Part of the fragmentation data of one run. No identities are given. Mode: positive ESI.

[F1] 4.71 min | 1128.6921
Peak	m/z	Relative intensity
1	629.387	0.12
2	593.365	0.10
3	575.358	0.10
4	500.299	0.07
5	482.292	0.11
6	465.283	0.18
7	464.284	0.49
8	454.356	0.08
9	453.357	0.30
10	436.357	0.08
11	435.342	0.19
12	418.341	0.15
13	417.336	0.73
14	400.327	0.31
15	399.326	1.00
16	382.320	0.14
17	381.314	0.37
18	363.304	0.07

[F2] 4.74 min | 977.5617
Peak	m/z	Relative intensity
1	500.306	0.06
2	500.247	0.10
3	483.296	0.04
4	482.296	0.12
5	480.258	0.09
6	479.262	0.28
7	478.260	1.00
8	466.280	0.09
9	465.286	0.33
10	464.282	0.99
11	464.154	0.03
12	460.247	0.05
13	354.245	0.03
14	353.247	0.11
15	339.269	0.06
16	336.239	0.03
17	335.240	0.04
18	126.020	0.04

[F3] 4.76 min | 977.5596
Peak	m/z	Relative intensity
1	522.283	0.04
2	500.304	0.04
3	500.244	0.07
4	482.293	0.13
5	480.262	0.08
6	479.265	0.22
7	478.262	0.83
8	466.286	0.08
9	465.284	0.31
10	464.281	1.00
11	460.247	0.07
12	430.297	0.05
13	354.251	0.03
14	353.245	0.08
15	339.268	0.04
16	335.234	0.06
17	208.065	0.03
18	126.021	0.03

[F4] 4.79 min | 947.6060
Peak	m/z	Relative intensity
1	623.025	0.04
2	622.028	0.06
3	522.254	0.02
4	500.290	0.05
5	483.300	0.05
6	482.295	0.14
7	478.256	0.07
8	471.292	0.05
9	470.286	0.10
10	466.269	0.07
11	465.283	0.31
12	464.282	1.00
13	464.223	0.17
14	462.250	0.03
15	430.284	0.04
16	354.174	0.04
17	339.266	0.05
18	208.069	0.03

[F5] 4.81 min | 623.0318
Peak	m/z	Relative intensity
1	623.033	0.89
2	558.018	0.33
3	541.011	0.13
4	540.007	1.00
5	477.991	0.36
6	475.993	0.23
7	457.985	0.07
8	455.986	0.20
9	444.366	0.06
10	415.974	0.16
11	413.975	0.16
12	395.965	0.06
13	393.970	0.26
14	353.953	0.07
15	351.957	0.07
16	331.953	0.13
17	289.940	0.07
18	287.946	0.07

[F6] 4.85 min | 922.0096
Peak	m/z	Relative intensity
1	922.013	1.00
2	792.417	0.02
3	789.999	0.02
4	677.952	0.02
5	535.192	0.02
6	522.226	0.02
7	501.267	0.01
8	479.264	0.02
9	478.264	0.12
10	478.213	0.03
11	464.258	0.02
12	461.245	0.02
13	457.317	0.01
14	355.199	0.02
15	344.206	0.02
16	336.242	0.02
17	335.189	0.02
18	235.132	0.02

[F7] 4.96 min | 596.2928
Peak	m/z	Relative intensity
1	596.294	1.00
2	594.276	0.48
3	594.163	0.02
4	580.293	0.03
5	579.282	0.05
6	578.276	0.17
7	578.215	0.04
8	577.268	0.04
9	576.267	0.13
10	576.194	0.03
11	560.262	0.03
12	558.250	0.04
13	542.241	0.02
14	534.217	0.03
15	287.134	0.03
16	269.125	0.02
17	267.117	0.02
18	148.005	0.04

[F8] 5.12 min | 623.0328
Peak	m/z	Relative intensity
1	623.030	0.93
2	558.017	0.36
3	541.013	0.13
4	540.006	1.00
5	478.985	0.07
6	477.990	0.44
7	475.995	0.22
8	457.982	0.07
9	455.986	0.19
10	415.973	0.18
11	413.979	0.10
12	413.300	0.13
13	396.294	0.11
14	395.294	0.51
15	393.972	0.23
16	351.960	0.08
17	331.952	0.08
18	289.946	0.08

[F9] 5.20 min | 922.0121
Peak	m/z	Relative intensity
1	922.008	0.87
2	668.150	0.02
3	633.326	0.03
4	616.307	0.04
5	475.331	0.07
6	475.286	0.02
7	474.329	0.32
8	474.273	0.04
9	473.322	1.00
10	473.225	0.03
11	472.294	0.03
12	466.262	0.02
13	433.338	0.03
14	416.332	0.07
15	415.319	0.14
16	397.297	0.03
17	337.255	0.03
18	252.161	0.02

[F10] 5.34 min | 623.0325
Peak	m/z	Relative intensity
1	623.033	1.00
2	558.016	0.31
3	541.009	0.12
4	540.005	0.90
5	477.990	0.42
6	475.994	0.22
7	457.984	0.05
8	455.986	0.18
9	415.973	0.13
10	413.978	0.11
11	393.968	0.25
12	351.957	0.07
13	349.968	0.05
14	331.954	0.12
15	290.926	0.04
16	289.939	0.05
17	287.939	0.05
18	125.987	0.05

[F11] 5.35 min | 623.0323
Peak	m/z	Relative intensity
1	623.033	1.00
2	559.016	0.06
3	558.019	0.32
4	541.009	0.16
5	540.007	0.98
6	477.989	0.45
7	475.995	0.23
8	457.983	0.05
9	455.985	0.27
10	415.973	0.17
11	413.980	0.15
12	393.972	0.27
13	373.969	0.06
14	353.956	0.06
15	351.958	0.11
16	331.955	0.20
17	289.943	0.08
18	287.948	0.07

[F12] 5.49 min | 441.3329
Peak	m/z	Relative intensity
1	441.331	1.00
2	377.321	0.05
3	217.097	0.05
4	205.159	0.05
5	183.116	0.06
6	162.135	0.05
7	145.095	0.05
8	119.086	0.05
9	105.074	0.06
10	105.035	0.05

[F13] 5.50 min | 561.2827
Peak	m/z	Relative intensity
1	561.282	0.19
2	528.294	0.05
3	526.305	0.05
4	526.242	0.04
5	522.351	0.05
6	442.346	0.05
7	441.337	0.12
8	383.318	0.07
9	365.300	0.07
10	262.880	0.04
11	215.177	0.05
12	187.152	0.05
13	161.132	0.04
14	148.004	0.11
15	147.112	0.05
16	144.935	0.07
17	142.937	1.00
18	141.018	0.06

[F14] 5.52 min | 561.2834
Peak	m/z	Relative intensity
1	528.308	0.05
2	526.288	0.06
3	441.318	0.07
4	283.251	0.05
5	266.121	0.05
6	215.179	0.11
7	205.190	0.05
8	203.174	0.04
9	201.159	0.05
10	187.149	0.08
11	175.145	0.05
12	163.137	0.05
13	149.133	0.08
14	148.004	0.11
15	142.937	1.00
16	141.015	0.08
17	113.021	0.05
18	109.097	0.05

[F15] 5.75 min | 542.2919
Peak	m/z	Relative intensity
1	484.249	0.28
2	483.246	0.80
3	441.338	0.25
4	418.280	0.13
5	417.272	0.42
6	416.293	0.14
7	402.122	0.14
8	337.259	0.11
9	215.185	0.17
10	203.176	0.16
11	201.161	0.13
12	189.165	0.12
13	184.073	0.37
14	171.117	0.14
15	148.002	1.00
16	147.120	0.11
17	146.978	0.24
18	104.103	0.22

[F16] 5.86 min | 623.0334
Peak	m/z	Relative intensity
1	623.031	0.89
2	558.014	0.43
3	541.008	0.13
4	540.006	1.00
5	477.989	0.37
6	475.994	0.24
7	457.981	0.06
8	455.986	0.22
9	415.973	0.16
10	413.977	0.21
11	395.963	0.06
12	393.971	0.26
13	351.961	0.09
14	331.955	0.11
15	290.926	0.07
16	289.941	0.11
17	287.947	0.06
18	269.941	0.06

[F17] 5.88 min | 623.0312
Peak	m/z	Relative intensity
1	623.032	1.00
2	558.018	0.41
3	541.012	0.12
4	540.008	0.94
5	478.982	0.06
6	477.991	0.40
7	475.988	0.20
8	457.977	0.08
9	455.989	0.16
10	415.967	0.18
11	413.978	0.17
12	393.969	0.24
13	391.973	0.06
14	373.956	0.06
15	351.954	0.09
16	331.952	0.10
17	290.932	0.06
18	289.944	0.12

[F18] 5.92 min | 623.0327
Peak	m/z	Relative intensity
1	623.029	0.96
2	559.028	0.06
3	558.014	0.33
4	541.008	0.16
5	540.005	1.00
6	477.991	0.51
7	475.994	0.31
8	457.986	0.09
9	455.989	0.22
10	415.967	0.14
11	413.975	0.16
12	393.967	0.23
13	361.270	0.06
14	353.942	0.06
15	352.942	0.06
16	351.959	0.09
17	331.953	0.08
18	289.941	0.08

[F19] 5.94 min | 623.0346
Peak	m/z	Relative intensity
1	623.034	1.00
2	558.017	0.29
3	557.953	0.05
4	541.010	0.13
5	540.006	0.88
6	477.988	0.37
7	475.998	0.17
8	457.987	0.05
9	455.989	0.20
10	415.971	0.14
11	413.977	0.13
12	393.971	0.26
13	351.958	0.08
14	331.953	0.11
15	290.931	0.06
16	289.946	0.09
17	287.946	0.05
18	269.929	0.05

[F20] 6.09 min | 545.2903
Peak	m/z	Relative intensity
1	543.341	0.04
2	486.287	0.05
3	486.250	0.06
4	485.256	0.29
5	485.154	0.05
6	424.198	0.04
7	419.245	0.06
8	339.291	0.13
9	339.221	0.04
10	227.142	0.04
11	215.181	0.09
12	213.160	0.06
13	203.168	0.04
14	184.068	0.05
15	169.098	0.05
16	146.978	0.08
17	142.936	1.00
18	104.105	0.17

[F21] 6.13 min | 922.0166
Peak	m/z	Relative intensity
1	922.011	1.00
2	789.996	0.06
3	789.945	0.07
4	653.199	0.05
5	544.268	0.12
6	510.300	0.05
7	426.351	0.05
8	338.896	0.05
9	184.068	0.08
10	175.033	0.05
11	166.921	0.08

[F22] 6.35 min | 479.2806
Peak	m/z	Relative intensity
1	382.318	0.33
2	381.313	1.00
3	341.301	0.17
4	246.228	0.05
5	245.225	0.22
6	189.162	0.09
7	175.146	0.05
8	175.109	0.10
9	173.096	0.06
10	163.149	0.05
11	163.110	0.05
12	161.130	0.13
13	161.093	0.06
14	149.131	0.06
15	147.113	0.05
16	135.116	0.07
17	133.102	0.05
18	123.112	0.05

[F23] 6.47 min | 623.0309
Peak	m/z	Relative intensity
1	623.033	0.78
2	558.018	0.33
3	541.004	0.11
4	540.007	1.00
5	477.987	0.42
6	475.990	0.25
7	457.986	0.07
8	455.987	0.21
9	415.971	0.12
10	413.973	0.21
11	393.967	0.24
12	373.965	0.06
13	351.965	0.09
14	331.950	0.14
15	291.937	0.07
16	290.929	0.06
17	289.944	0.10
18	125.989	0.07

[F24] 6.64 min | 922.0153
Peak	m/z	Relative intensity
1	922.013	1.00
2	830.431	0.05
3	723.526	0.05
4	677.911	0.05
5	600.072	0.05
6	583.362	0.05
7	469.216	0.05
8	446.935	0.05
9	339.304	0.06
10	302.144	0.05
11	301.136	0.38
12	228.147	0.06
13	226.947	0.05
14	186.079	0.05
15	184.059	0.05

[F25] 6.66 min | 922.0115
Peak	m/z	Relative intensity
1	922.018	1.00
2	919.467	0.04
3	560.285	0.04
4	463.195	0.04
5	456.848	0.04
6	302.134	0.04
7	301.142	0.32
8	184.074	0.06
9	132.986	0.05

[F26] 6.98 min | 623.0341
Peak	m/z	Relative intensity
1	623.035	0.97
2	558.019	0.31
3	541.012	0.14
4	540.005	1.00
5	477.990	0.42
6	475.991	0.23
7	457.976	0.08
8	455.987	0.20
9	415.973	0.18
10	413.975	0.15
11	393.967	0.26
12	373.961	0.05
13	353.957	0.06
14	351.960	0.13
15	333.953	0.05
16	331.956	0.16
17	289.936	0.09
18	125.992	0.06

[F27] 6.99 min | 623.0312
Peak	m/z	Relative intensity
1	623.033	0.87
2	558.009	0.37
3	541.007	0.12
4	540.006	1.00
5	477.989	0.43
6	475.997	0.29
7	457.983	0.10
8	455.982	0.20
9	415.973	0.16
10	413.973	0.21
11	411.981	0.08
12	394.963	0.07
13	393.970	0.35
14	353.960	0.07
15	351.959	0.08
16	331.948	0.13
17	289.943	0.08
18	287.945	0.09

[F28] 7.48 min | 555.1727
Peak	m/z	Relative intensity
1	555.175	0.33
2	406.169	0.05
3	406.117	0.02
4	405.169	0.24
5	404.162	1.00
6	404.032	0.03
7	365.070	0.04
8	339.234	0.02
9	286.852	0.02
10	205.053	0.02
11	158.962	0.02
12	144.070	0.02

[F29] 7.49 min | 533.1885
Peak	m/z	Relative intensity
1	384.189	0.03
2	383.185	0.09
3	382.181	0.32
4	249.187	0.03
5	232.169	0.10
6	231.174	1.00
7	231.105	0.05
8	189.131	0.05
9	184.076	0.04
10	176.113	0.05
11	175.108	0.18
12	175.074	0.04
13	162.096	0.11
14	161.094	0.40
15	147.112	0.04
16	140.073	0.03
17	135.000	0.03
18	133.061	0.03

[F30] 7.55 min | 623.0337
Peak	m/z	Relative intensity
1	623.032	1.00
2	558.018	0.24
3	540.993	0.11
4	540.009	0.94
5	477.987	0.27
6	475.992	0.24
7	457.983	0.10
8	455.983	0.18
9	415.974	0.18
10	413.974	0.16
11	393.976	0.25
12	373.958	0.09
13	352.931	0.07
14	351.955	0.09
15	331.954	0.19
16	291.939	0.07
17	287.950	0.08
18	125.988	0.08

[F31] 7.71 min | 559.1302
Peak	m/z	Relative intensity
1	559.129	1.00
2	361.366	0.05
3	357.059	0.06
4	301.053	0.08
5	268.982	0.06
6	261.131	0.05
7	227.030	0.06
8	226.023	0.06
9	223.070	0.12

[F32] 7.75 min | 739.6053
Peak	m/z	Relative intensity
1	466.286	0.14
2	465.283	0.33
3	464.280	0.84
4	381.296	0.12
5	356.189	0.09
6	340.279	0.13
7	339.270	0.34
8	321.260	0.14
9	243.206	0.12
10	229.165	0.15
11	215.180	0.15
12	208.062	0.16
13	186.075	0.09
14	185.074	0.25
15	184.073	1.00
16	146.978	0.08
17	135.114	0.13
18	126.022	0.45

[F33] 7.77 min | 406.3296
Peak	m/z	Relative intensity
1	393.144	0.05
2	360.334	0.08
3	355.186	0.08
4	331.144	0.06
5	266.259	0.06
6	265.273	0.14
7	264.264	0.36
8	264.201	0.05
9	184.072	1.00
10	184.036	0.12
11	168.073	0.05
12	146.980	0.06
13	142.013	0.05
14	134.970	0.05
15	124.998	0.17

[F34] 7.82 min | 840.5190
Peak	m/z	Relative intensity
1	784.517	0.05
2	783.550	0.09
3	783.510	0.08
4	782.579	0.15
5	782.520	0.21
6	778.608	0.07
7	777.598	0.05
8	723.490	0.11
9	655.619	0.04
10	654.613	0.08
11	599.494	0.13
12	597.479	0.07
13	577.523	0.07
14	469.272	0.05
15	226.954	0.07
16	185.075	0.14
17	184.073	1.00
18	146.980	0.24

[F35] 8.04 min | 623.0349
Peak	m/z	Relative intensity
1	623.033	0.68
2	558.020	0.29
3	541.004	0.15
4	540.008	1.00
5	477.990	0.47
6	475.988	0.30
7	457.982	0.10
8	455.988	0.21
9	415.967	0.10
10	413.970	0.15
11	411.968	0.07
12	393.971	0.32
13	351.966	0.08
14	331.957	0.07
15	290.935	0.07
16	289.941	0.08
17	287.938	0.11
18	269.935	0.08

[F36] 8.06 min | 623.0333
Peak	m/z	Relative intensity
1	623.031	1.00
2	559.026	0.06
3	558.010	0.25
4	541.010	0.11
5	540.005	0.89
6	478.951	0.07
7	477.989	0.45
8	475.993	0.19
9	457.983	0.07
10	455.988	0.17
11	415.970	0.12
12	413.972	0.14
13	393.971	0.27
14	351.961	0.11
15	331.948	0.09
16	287.946	0.07
17	245.940	0.07
18	125.989	0.13

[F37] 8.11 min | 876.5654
Peak	m/z	Relative intensity
1	810.602	0.08
2	810.531	0.14
3	809.583	0.31
4	809.535	0.29
5	808.578	1.00
6	808.505	0.33
7	808.443	0.10
8	808.362	0.09
9	750.517	0.22
10	749.506	0.43
11	627.510	0.08
12	626.510	0.21
13	625.508	0.57
14	603.535	0.25
15	526.257	0.12
16	226.946	0.09
17	184.075	0.17
18	146.980	0.93

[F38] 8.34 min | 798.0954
Peak	m/z	Relative intensity
1	796.545	0.02
2	787.606	0.03
3	786.596	0.07
4	784.578	0.02
5	783.548	0.02
6	782.570	0.05
7	750.487	0.02
8	749.492	0.04
9	723.477	0.02
10	625.518	0.04
11	603.551	0.03
12	185.076	0.06
13	184.072	1.00
14	146.979	0.10

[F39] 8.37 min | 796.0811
Peak	m/z	Relative intensity
1	787.609	0.03
2	787.560	0.02
3	786.594	0.08
4	782.572	0.05
5	782.430	0.02
6	780.549	0.03
7	750.508	0.05
8	749.510	0.07
9	724.518	0.02
10	723.493	0.02
11	626.526	0.04
12	625.510	0.04
13	599.496	0.03
14	186.076	0.04
15	185.077	0.08
16	184.071	1.00
17	146.981	0.12
18	125.001	0.02

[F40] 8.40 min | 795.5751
Peak	m/z	Relative intensity
1	787.600	0.03
2	786.599	0.09
3	783.520	0.02
4	782.570	0.03
5	780.581	0.02
6	780.541	0.02
7	750.520	0.05
8	749.513	0.08
9	626.513	0.03
10	625.494	0.05
11	603.563	0.03
12	186.082	0.03
13	185.068	0.04
14	184.072	1.00
15	146.981	0.14

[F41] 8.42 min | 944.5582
Peak	m/z	Relative intensity
1	810.594	0.11
2	810.541	0.09
3	809.596	0.39
4	809.478	0.08
5	808.578	1.00
6	808.444	0.16
7	750.517	0.09
8	749.491	0.24
9	626.554	0.07
10	626.495	0.06
11	625.520	0.27
12	625.461	0.10
13	604.531	0.05
14	603.539	0.05
15	603.500	0.05
16	325.006	0.08
17	164.988	0.06
18	146.981	0.49

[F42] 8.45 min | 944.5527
Peak	m/z	Relative intensity
1	810.583	0.18
2	809.585	0.54
3	808.586	1.00
4	808.358	0.10
5	807.554	0.08
6	751.512	0.09
7	750.500	0.22
8	749.513	0.50
9	749.431	0.12
10	627.522	0.07
11	626.508	0.17
12	625.518	0.38
13	604.552	0.13
14	603.527	0.11
15	526.281	0.08
16	466.243	0.09
17	147.986	0.10
18	146.981	0.60

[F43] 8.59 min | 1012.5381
Peak	m/z	Relative intensity
1	810.585	0.10
2	810.550	0.10
3	809.585	0.40
4	808.587	1.00
5	808.474	0.22
6	750.498	0.08
7	749.507	0.44
8	749.444	0.19
9	626.511	0.09
10	626.474	0.08
11	625.490	0.16
12	603.497	0.13
13	593.465	0.08
14	270.979	0.09
15	226.958	0.08
16	200.952	0.08
17	146.979	0.31
18	109.097	0.08

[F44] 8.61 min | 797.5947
Peak	m/z	Relative intensity
1	788.595	0.02
2	787.607	0.05
3	786.604	0.10
4	786.527	0.02
5	783.576	0.03
6	782.542	0.03
7	780.546	0.04
8	750.489	0.02
9	749.508	0.08
10	659.624	0.02
11	625.521	0.04
12	603.530	0.04
13	603.451	0.02
14	577.527	0.02
15	186.079	0.03
16	185.073	0.07
17	184.072	1.00
18	146.980	0.10

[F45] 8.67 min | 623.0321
Peak	m/z	Relative intensity
1	623.038	0.64
2	558.013	0.26
3	541.010	0.11
4	540.006	1.00
5	477.989	0.25
6	475.982	0.24
7	457.986	0.08
8	455.986	0.13
9	415.966	0.09
10	413.979	0.13
11	411.975	0.07
12	393.968	0.21
13	391.958	0.08
14	351.956	0.08
15	331.951	0.09
16	289.950	0.16
17	226.945	0.07
18	216.917	0.08

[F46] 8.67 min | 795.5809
Peak	m/z	Relative intensity
1	749.501	0.08
2	725.563	0.08
3	667.480	0.07
4	667.431	0.04
5	666.484	0.19
6	658.620	0.04
7	626.534	0.07
8	625.507	0.07
9	603.533	0.04
10	543.499	0.09
11	542.476	0.10
12	465.251	0.04
13	226.955	0.04
14	200.956	0.05
15	185.074	0.08
16	184.071	1.00
17	184.034	0.06
18	146.981	0.26

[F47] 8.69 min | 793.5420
Peak	m/z	Relative intensity
1	727.526	0.06
2	726.552	0.19
3	725.550	0.38
4	668.477	0.13
5	667.491	0.22
6	666.490	0.56
7	666.461	0.46
8	666.365	0.07
9	625.516	0.11
10	577.515	0.07
11	543.496	0.26
12	542.491	0.49
13	186.075	0.20
14	185.079	0.17
15	184.072	1.00
16	184.032	0.11
17	147.987	0.09
18	146.980	0.47

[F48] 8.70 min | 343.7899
Peak	m/z	Relative intensity
1	342.283	0.08
2	342.260	0.08
3	341.259	0.05
4	325.236	0.05
5	297.165	0.05
6	265.258	0.18
7	264.268	0.55
8	264.224	0.05
9	244.197	0.05
10	237.239	0.05
11	217.047	0.05
12	185.075	0.10
13	184.070	1.00
14	136.080	0.06
15	109.074	0.06

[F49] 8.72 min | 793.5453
Peak	m/z	Relative intensity
1	727.574	0.09
2	726.548	0.30
3	725.557	0.83
4	668.482	0.10
5	667.487	0.41
6	666.486	0.97
7	625.510	0.08
8	544.491	0.06
9	543.490	0.48
10	542.494	0.90
11	542.375	0.06
12	216.923	0.07
13	186.072	0.10
14	186.053	0.07
15	185.076	0.12
16	184.072	1.00
17	184.034	0.07
18	146.979	0.36

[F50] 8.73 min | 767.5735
Peak	m/z	Relative intensity
1	749.496	0.24
2	727.559	0.15
3	726.553	0.37
4	725.551	1.00
5	725.484	0.20
6	667.468	0.30
7	666.489	0.60
8	626.511	0.16
9	625.513	0.29
10	542.493	0.31
11	466.273	0.14
12	465.287	0.37
13	465.249	0.19
14	464.279	0.73
15	339.269	0.15
16	184.069	0.68
17	184.040	0.14
18	146.982	0.45

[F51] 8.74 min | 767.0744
Peak	m/z	Relative intensity
1	749.517	0.48
2	726.552	0.27
3	725.561	0.85
4	725.501	0.27
5	709.508	0.15
6	667.483	0.18
7	666.483	0.80
8	666.424	0.24
9	625.521	0.19
10	625.473	0.15
11	543.489	0.22
12	542.494	0.37
13	465.289	0.24
14	464.281	0.93
15	464.182	0.15
16	339.270	0.19
17	184.073	1.00
18	146.981	0.41

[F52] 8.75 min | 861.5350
Peak	m/z	Relative intensity
1	858.202	0.07
2	808.571	0.09
3	727.577	0.16
4	727.518	0.07
5	726.559	0.39
6	725.558	0.80
7	725.447	0.06
8	667.482	0.52
9	666.488	1.00
10	666.368	0.08
11	625.526	0.07
12	543.499	0.16
13	542.495	0.47
14	520.497	0.07
15	264.250	0.07
16	200.948	0.08
17	184.071	0.21
18	146.981	0.26

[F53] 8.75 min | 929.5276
Peak	m/z	Relative intensity
1	850.680	0.10
2	809.605	0.12
3	808.591	0.21
4	749.518	0.17
5	727.515	0.11
6	726.571	0.42
7	725.561	1.00
8	725.472	0.17
9	668.471	0.08
10	667.490	0.41
11	666.484	0.66
12	666.417	0.18
13	543.488	0.16
14	542.483	0.40
15	542.423	0.10
16	324.995	0.10
17	184.075	0.11
18	146.979	0.15

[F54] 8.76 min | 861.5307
Peak	m/z	Relative intensity
1	808.599	0.06
2	749.512	0.05
3	727.548	0.07
4	726.552	0.29
5	725.556	0.79
6	668.480	0.07
7	667.487	0.40
8	667.376	0.05
9	666.485	1.00
10	666.337	0.06
11	666.296	0.05
12	544.485	0.06
13	543.483	0.30
14	542.489	0.61
15	226.951	0.05
16	216.934	0.07
17	184.074	0.09
18	146.979	0.30

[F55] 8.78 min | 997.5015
Peak	m/z	Relative intensity
1	810.581	0.11
2	809.583	0.09
3	808.578	0.17
4	808.479	0.07
5	749.522	0.09
6	727.549	0.09
7	726.559	0.46
8	726.421	0.06
9	725.553	1.00
10	725.457	0.10
11	667.479	0.15
12	666.481	0.27
13	666.411	0.14
14	625.517	0.07
15	543.496	0.13
16	542.487	0.23
17	305.984	0.09
18	146.982	0.07

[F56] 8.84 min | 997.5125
Peak	m/z	Relative intensity
1	810.601	0.07
2	809.583	0.11
3	809.533	0.10
4	808.559	0.27
5	806.552	0.09
6	749.485	0.14
7	727.572	0.17
8	726.564	0.37
9	725.549	1.00
10	725.452	0.12
11	667.484	0.32
12	666.479	0.46
13	543.494	0.13
14	542.484	0.21
15	336.933	0.09
16	200.963	0.08
17	184.070	0.07
18	146.981	0.14

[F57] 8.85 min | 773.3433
Peak	m/z	Relative intensity
1	773.348	0.30
2	667.483	0.05
3	649.524	0.04
4	623.361	0.04
5	623.182	0.05
6	622.328	0.15
7	542.471	0.04
8	522.281	0.04
9	487.262	0.04
10	486.257	0.08
11	471.338	0.05
12	226.953	0.21
13	216.920	0.06
14	185.075	0.08
15	184.072	1.00
16	158.964	0.08
17	148.002	0.04
18	146.982	0.11

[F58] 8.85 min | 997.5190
Peak	m/z	Relative intensity
1	809.544	0.09
2	808.581	0.33
3	808.547	0.27
4	808.471	0.13
5	782.573	0.10
6	749.505	0.11
7	727.560	0.14
8	726.554	0.45
9	725.564	1.00
10	725.452	0.17
11	725.400	0.08
12	668.479	0.18
13	667.490	0.20
14	666.487	0.73
15	543.475	0.13
16	542.493	0.17
17	226.956	0.07
18	146.981	0.15

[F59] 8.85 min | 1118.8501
Peak	m/z	Relative intensity
1	810.575	0.06
2	809.590	0.12
3	809.548	0.07
4	808.584	0.22
5	793.539	0.06
6	783.521	0.05
7	783.465	0.05
8	780.522	0.05
9	727.555	0.08
10	726.564	0.34
11	725.555	1.00
12	725.473	0.14
13	725.407	0.05
14	703.579	0.04
15	667.492	0.06
16	666.493	0.22
17	184.075	0.20
18	184.052	0.05

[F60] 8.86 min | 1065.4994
Peak	m/z	Relative intensity
1	809.563	0.15
2	808.591	0.27
3	793.549	0.21
4	793.488	0.07
5	782.576	0.08
6	727.537	0.18
7	726.559	0.49
8	725.559	1.00
9	725.455	0.11
10	704.581	0.09
11	703.591	0.15
12	703.542	0.09
13	667.496	0.10
14	667.456	0.07
15	362.940	0.07
16	226.952	0.11
17	184.072	0.37
18	184.027	0.08

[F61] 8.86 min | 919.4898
Peak	m/z	Relative intensity
1	809.585	0.12
2	808.589	0.11
3	782.539	0.19
4	781.583	0.10
5	727.569	0.09
6	726.552	0.31
7	725.555	0.49
8	725.477	0.12
9	667.491	0.23
10	666.484	0.51
11	666.434	0.13
12	542.485	0.23
13	471.372	0.18
14	471.319	0.11
15	470.348	0.40
16	469.364	1.00
17	469.242	0.10
18	146.985	0.13

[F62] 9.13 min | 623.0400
Peak	m/z	Relative intensity
1	623.037	0.88
2	558.022	0.39
3	541.021	0.27
4	540.010	1.00
5	477.993	0.42
6	475.991	0.26
7	455.994	0.32
8	415.969	0.17
9	413.975	0.17
10	393.980	0.16
11	393.940	0.12
12	351.950	0.11
13	331.951	0.19
14	274.930	0.11
15	226.953	0.43
16	216.924	0.34
17	212.910	0.18
18	158.961	0.19

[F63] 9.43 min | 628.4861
Peak	m/z	Relative intensity
1	562.512	0.08
2	561.492	0.31
3	561.431	0.07
4	560.503	1.00
5	560.348	0.03
6	543.352	0.03
7	271.973	0.03
8	226.951	0.16
9	218.924	0.06
10	216.920	0.08
11	206.894	0.05
12	203.072	0.03
13	191.059	0.05
14	190.916	0.03
15	184.893	0.03
16	158.963	0.07
17	158.942	0.04
18	115.963	0.03

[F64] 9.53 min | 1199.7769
Peak	m/z	Relative intensity
1	1199.780	1.00
2	815.656	0.05
3	814.675	0.06
4	809.615	0.11
5	808.583	0.14
6	808.517	0.06
7	808.440	0.05
8	749.501	0.06
9	726.553	0.05
10	726.513	0.08
11	725.555	0.26
12	666.455	0.06
13	590.830	0.06
14	410.857	0.05
15	362.939	0.06
16	270.980	0.12
17	226.946	0.21
18	134.990	0.06

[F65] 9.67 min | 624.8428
Peak	m/z	Relative intensity
1	623.035	0.28
2	622.953	0.07
3	622.027	1.00
4	540.003	0.11
5	477.985	0.13
6	476.982	0.05
7	475.995	0.10
8	457.995	0.07
9	455.974	0.07
10	393.977	0.07
11	351.957	0.06
12	331.945	0.05
13	286.901	0.05
14	265.943	0.05
15	226.952	0.44
16	218.914	0.06
17	216.919	0.31
18	158.964	0.23

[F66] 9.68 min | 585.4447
Peak	m/z	Relative intensity
1	585.447	1.00
2	583.473	0.05
3	530.393	0.04
4	529.382	0.10
5	511.366	0.09
6	323.171	0.03
7	270.979	0.07
8	255.220	0.03
9	244.976	0.03
10	243.943	0.03
11	226.948	0.08
12	216.918	0.06
13	200.954	0.10
14	200.928	0.04
15	190.928	0.05
16	176.065	0.07
17	158.961	0.08
18	135.001	0.10

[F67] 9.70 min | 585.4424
Peak	m/z	Relative intensity
1	585.451	1.00
2	530.378	0.06
3	529.377	0.06
4	529.335	0.07
5	511.366	0.05
6	244.058	0.05
7	226.960	0.08
8	200.946	0.06
9	176.061	0.05
10	175.948	0.04
11	175.017	0.04
12	158.963	0.09
13	135.000	0.16
14	111.118	0.05

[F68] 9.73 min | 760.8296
Peak	m/z	Relative intensity
1	422.882	0.08
2	420.875	0.05
3	362.932	0.08
4	352.895	0.09
5	301.987	0.05
6	294.925	0.06
7	286.951	0.05
8	270.980	0.06
9	226.952	0.81
10	218.920	0.21
11	218.891	0.06
12	216.922	0.44
13	185.074	0.10
14	184.073	1.00
15	158.964	0.19
16	158.944	0.05
17	146.048	0.05
18	135.007	0.14

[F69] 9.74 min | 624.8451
Peak	m/z	Relative intensity
1	623.034	0.18
2	622.932	0.04
3	622.030	1.00
4	540.009	0.12
5	475.994	0.05
6	415.970	0.05
7	395.945	0.04
8	394.926	0.03
9	393.950	0.05
10	331.943	0.05
11	283.261	0.04
12	244.962	0.04
13	226.953	0.37
14	218.922	0.11
15	216.918	0.28
16	204.965	0.03
17	200.951	0.06
18	158.959	0.10

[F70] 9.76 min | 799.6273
Peak	m/z	Relative intensity
1	799.620	1.00
2	797.539	0.08
3	796.502	0.07
4	674.630	0.10
5	673.617	0.10
6	672.633	0.23
7	672.586	0.18
8	542.504	0.09
9	527.258	0.07
10	432.277	0.09
11	431.271	0.22
12	410.850	0.08
13	336.929	0.10
14	270.944	0.09
15	226.949	0.49
16	216.918	0.18
17	200.951	0.14
18	135.000	0.16

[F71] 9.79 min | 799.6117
Peak	m/z	Relative intensity
1	799.621	1.00
2	673.630	0.12
3	672.618	0.16
4	527.249	0.05
5	526.261	0.07
6	432.292	0.06
7	431.280	0.25
8	431.230	0.09
9	420.897	0.05
10	344.861	0.06
11	336.931	0.07
12	248.878	0.05
13	226.952	0.32
14	216.923	0.17
15	200.953	0.05
16	184.072	0.15
17	158.965	0.09
18	135.003	0.10

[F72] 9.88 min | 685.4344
Peak	m/z	Relative intensity
1	685.435	1.00
2	216.924	0.01

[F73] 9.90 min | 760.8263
Peak	m/z	Relative intensity
1	420.892	0.07
2	354.897	0.07
3	354.878	0.05
4	352.897	0.13
5	352.858	0.06
6	294.932	0.08
7	284.920	0.07
8	226.950	1.00
9	218.922	0.17
10	216.922	0.39
11	200.951	0.07
12	185.084	0.06
13	184.072	0.79
14	163.031	0.06
15	158.962	0.18
16	101.068	0.23
17	99.056	0.05
18	98.074	0.06

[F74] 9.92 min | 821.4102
Peak	m/z	Relative intensity
1	687.436	0.11
2	686.437	0.47
3	686.190	0.05
4	685.437	1.00
5	685.312	0.08
6	615.501	0.08
7	374.870	0.04
8	342.864	0.09
9	284.916	0.05
10	226.947	0.32
11	218.908	0.05
12	216.920	0.23
13	184.075	0.06
14	176.065	0.05
15	158.960	0.09
16	158.088	0.06
17	157.090	0.05
18	135.008	0.06

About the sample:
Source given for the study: animalia
Acquired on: maXis
Preparation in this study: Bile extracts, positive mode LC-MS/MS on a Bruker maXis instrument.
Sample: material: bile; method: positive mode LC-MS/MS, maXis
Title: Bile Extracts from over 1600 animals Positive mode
